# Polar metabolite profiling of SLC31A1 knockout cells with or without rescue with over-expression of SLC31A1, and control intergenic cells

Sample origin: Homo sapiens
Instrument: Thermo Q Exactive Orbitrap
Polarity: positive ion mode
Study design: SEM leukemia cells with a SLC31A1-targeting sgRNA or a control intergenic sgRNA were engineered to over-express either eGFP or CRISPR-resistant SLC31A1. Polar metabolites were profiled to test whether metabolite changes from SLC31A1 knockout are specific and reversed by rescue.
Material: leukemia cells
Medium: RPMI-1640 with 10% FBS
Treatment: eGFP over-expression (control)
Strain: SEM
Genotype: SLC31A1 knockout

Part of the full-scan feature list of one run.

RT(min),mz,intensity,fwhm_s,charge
2.16,98.071,8.3e6,6,-
2.16,126.066,7.8e6,10,-
2.16,300.201,6.3e6,6,-
2.16,190.118,6.0e6,10,-
2.16,241.104,5.7e6,10,-
2.16,389.189,5.6e6,10,1
2.16,302.196,5.2e6,6,-
2.16,394.241,4.9e6,6,-
2.16,305.156,4.7e6,8,-
2.16,256.175,4.6e6,6,-
2.16,288.141,4.5e6,8,-
2.16,263.135,4.2e6,6,-
2.16,355.147,4.1e6,11,-
2.16,101.071,3.9e6,6,-
2.16,283.175,3.8e6,6,-
2.16,445.052,3.8e6,8,1
2.16,285.117,3.5e6,6,-
2.16,210.098,3.4e6,14,-
2.16,137.082,3.3e6,6,-
2.16,303.141,3.3e6,10,-
2.16,473.222,3.2e6,10,-
2.16,97.076,3.0e6,8,-
2.16,198.098,3.0e6,11,-
2.16,140.082,2.9e6,6,-
2.16,337.183,2.9e6,8,-
2.16,421.215,2.9e6,10,-
2.16,387.173,2.8e6,11,-
2.19,192.159,2.2e7,16,1
2.19,325.136,5.4e6,10,1
2.19,222.031,4.3e6,13,-
2.19,118.086,3.5e6,134,-
2.19,515.230,3.5e6,11,1
2.19,441.181,2.8e6,11,-
2.32,195.123,4.2e7,19,1
2.40,85.076,2.8e6,8,-
2.43,114.091,1.3e7,13,1
2.48,85.040,7.8e6,16,1
2.51,327.138,6.2e6,32,1
2.51,114.066,6.0e6,27,1
2.53,243.106,1.3e7,22,1
2.56,172.133,1.0e7,24,1
2.56,189.098,6.4e6,24,1
2.56,221.124,3.3e6,22,1
2.59,125.071,3.8e6,21,1
2.61,157.072,1.5e7,26,1
2.64,85.076,2.5e7,6,-
2.64,124.087,1.1e7,8,1
2.64,103.086,9.4e6,6,-
2.64,98.071,7.7e6,8,-
2.64,119.081,3.6e6,10,-
2.64,101.071,3.1e6,11,-
2.67,151.096,2.8e7,19,1
2.67,168.123,6.1e6,19,1
2.67,187.082,4.9e6,26,1
2.67,399.171,4.8e6,46,1
2.67,241.091,2.9e6,27,-
2.72,126.102,2.9e6,11,-
2.85,315.138,3.3e6,38,1
2.85,229.104,3.1e6,34,1
2.91,98.071,7.3e6,6,-
2.91,101.071,4.4e6,6,-
2.91,140.082,3.1e6,11,-
2.93,85.076,5.6e6,6,-
2.96,83.060,2.5e7,8,1
2.96,202.180,3.5e6,24,1
2.99,155.081,1.7e7,19,1
2.99,250.201,1.6e7,21,1
2.99,100.076,1.3e7,21,1
2.99,158.117,4.8e6,18,1
2.99,218.175,2.9e6,21,1
3.04,123.055,4.0e7,11,1
3.04,83.060,2.3e7,8,1
3.12,246.170,7.2e6,34,1
3.15,97.040,5.3e6,11,1
3.17,85.076,9.4e6,8,-
3.17,417.021,7.9e6,22,1
3.17,103.086,3.2e6,8,-
3.28,148.097,3.6e6,19,1
3.31,130.086,3.8e6,16,1
3.31,355.145,3.0e6,24,1
3.36,112.087,9.2e6,46,1
3.39,98.071,6.6e6,37,1
3.44,311.073,3.8e7,19,1
3.47,289.091,6.5e7,19,1
3.47,204.123,3.8e6,51,1
3.47,104.070,3.1e6,131,-
3.49,127.039,4.8e7,19,1
3.49,171.113,6.9e6,131,1
3.49,137.082,4.0e6,33,-
3.52,185.092,1.4e7,17,1
3.57,232.154,3.7e7,33,1
3.60,199.080,7.6e6,17,1
3.60,171.076,3.0e6,40,1
3.62,85.076,1.1e7,10,1
3.62,103.086,4.0e6,13,-
3.62,102.066,3.3e6,29,-
3.65,124.087,6.3e6,49,1
3.68,113.071,3.7e7,16,1
3.68,145.072,2.0e7,21,1
3.68,466.907,1.5e7,29,1
